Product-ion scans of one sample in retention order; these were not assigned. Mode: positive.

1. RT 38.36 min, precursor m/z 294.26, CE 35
dominant, 20-100%: m/z 249.03
intermediate, 5-20%: m/z 250.09

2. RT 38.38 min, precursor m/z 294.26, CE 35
dominant, 20-100%: m/z 249.05
intermediate, 5-20%: m/z 250.10

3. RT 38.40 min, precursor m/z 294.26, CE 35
dominant, 20-100%: m/z 249.04
intermediate, 5-20%: m/z 250.03

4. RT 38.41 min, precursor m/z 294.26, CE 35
dominant, 20-100%: m/z 249.01
intermediate, 5-20%: m/z 250.13

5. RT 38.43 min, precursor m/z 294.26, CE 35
dominant, 20-100%: m/z 249.03
intermediate, 5-20%: m/z 250.13

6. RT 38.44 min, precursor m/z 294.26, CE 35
dominant, 20-100%: m/z 249.07
intermediate, 5-20%: m/z 250.05

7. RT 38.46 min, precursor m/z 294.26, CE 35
dominant, 20-100%: m/z 249.02
intermediate, 5-20%: m/z 250.13

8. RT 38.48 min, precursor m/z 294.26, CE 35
dominant, 20-100%: m/z 249.10
intermediate, 5-20%: m/z 250.06

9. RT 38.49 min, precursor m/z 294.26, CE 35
dominant, 20-100%: m/z 249.05
intermediate, 5-20%: m/z 250.10

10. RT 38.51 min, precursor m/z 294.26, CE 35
dominant, 20-100%: m/z 249.05
intermediate, 5-20%: m/z 250.16

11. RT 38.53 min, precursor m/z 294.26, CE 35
dominant, 20-100%: m/z 249.01
intermediate, 5-20%: m/z 250.02

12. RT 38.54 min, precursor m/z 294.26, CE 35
dominant, 20-100%: m/z 249.03
intermediate, 5-20%: m/z 250.05

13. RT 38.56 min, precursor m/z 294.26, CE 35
dominant, 20-100%: m/z 249.03
intermediate, 5-20%: m/z 250.09

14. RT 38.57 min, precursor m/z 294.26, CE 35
dominant, 20-100%: m/z 249.03
intermediate, 5-20%: m/z 250.01

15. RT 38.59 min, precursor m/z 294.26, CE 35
dominant, 20-100%: m/z 249.04
intermediate, 5-20%: m/z 250.04

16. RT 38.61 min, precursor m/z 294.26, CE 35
dominant, 20-100%: m/z 249.01
intermediate, 5-20%: m/z 250.08

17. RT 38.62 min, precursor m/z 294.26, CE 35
dominant, 20-100%: m/z 249.03
intermediate, 5-20%: m/z 250.14

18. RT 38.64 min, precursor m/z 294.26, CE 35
dominant, 20-100%: m/z 249.09
intermediate, 5-20%: m/z 250.19

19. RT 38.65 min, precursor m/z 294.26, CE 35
dominant, 20-100%: m/z 249.07
intermediate, 5-20%: m/z 250.05

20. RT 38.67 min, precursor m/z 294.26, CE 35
dominant, 20-100%: m/z 249.07
intermediate, 5-20%: m/z 250.16

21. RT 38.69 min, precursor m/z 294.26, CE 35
dominant, 20-100%: m/z 249.06
intermediate, 5-20%: m/z 250.06

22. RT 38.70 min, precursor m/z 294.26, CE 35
dominant, 20-100%: m/z 249.05
intermediate, 5-20%: m/z 250.16

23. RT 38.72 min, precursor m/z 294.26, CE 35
dominant, 20-100%: m/z 249.04
intermediate, 5-20%: m/z 250.18

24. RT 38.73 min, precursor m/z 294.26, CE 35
dominant, 20-100%: m/z 249.01
intermediate, 5-20%: m/z 250.09

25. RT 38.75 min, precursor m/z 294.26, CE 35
dominant, 20-100%: m/z 249.07
intermediate, 5-20%: m/z 250.19

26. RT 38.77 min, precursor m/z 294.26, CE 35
dominant, 20-100%: m/z 249.04
intermediate, 5-20%: m/z 250.09

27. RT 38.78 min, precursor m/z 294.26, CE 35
dominant, 20-100%: m/z 249.04
intermediate, 5-20%: m/z 250.13

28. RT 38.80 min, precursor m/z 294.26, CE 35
dominant, 20-100%: m/z 249.06
intermediate, 5-20%: m/z 250.14

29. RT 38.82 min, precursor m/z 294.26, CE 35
dominant, 20-100%: m/z 249.05
intermediate, 5-20%: m/z 250.11

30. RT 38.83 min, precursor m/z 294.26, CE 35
dominant, 20-100%: m/z 249.09
intermediate, 5-20%: m/z 250.13

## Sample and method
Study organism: Arabidopsis thaliana
Mass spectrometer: LTQ-FT (Thermo Fisher Scientific)
Sample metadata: ecotype: T87; tissue: culture cell; organism: Arabidopsis thaliana
Dataset: Arabidopsis thaliana T87 culture cell metabolite analysis
Repository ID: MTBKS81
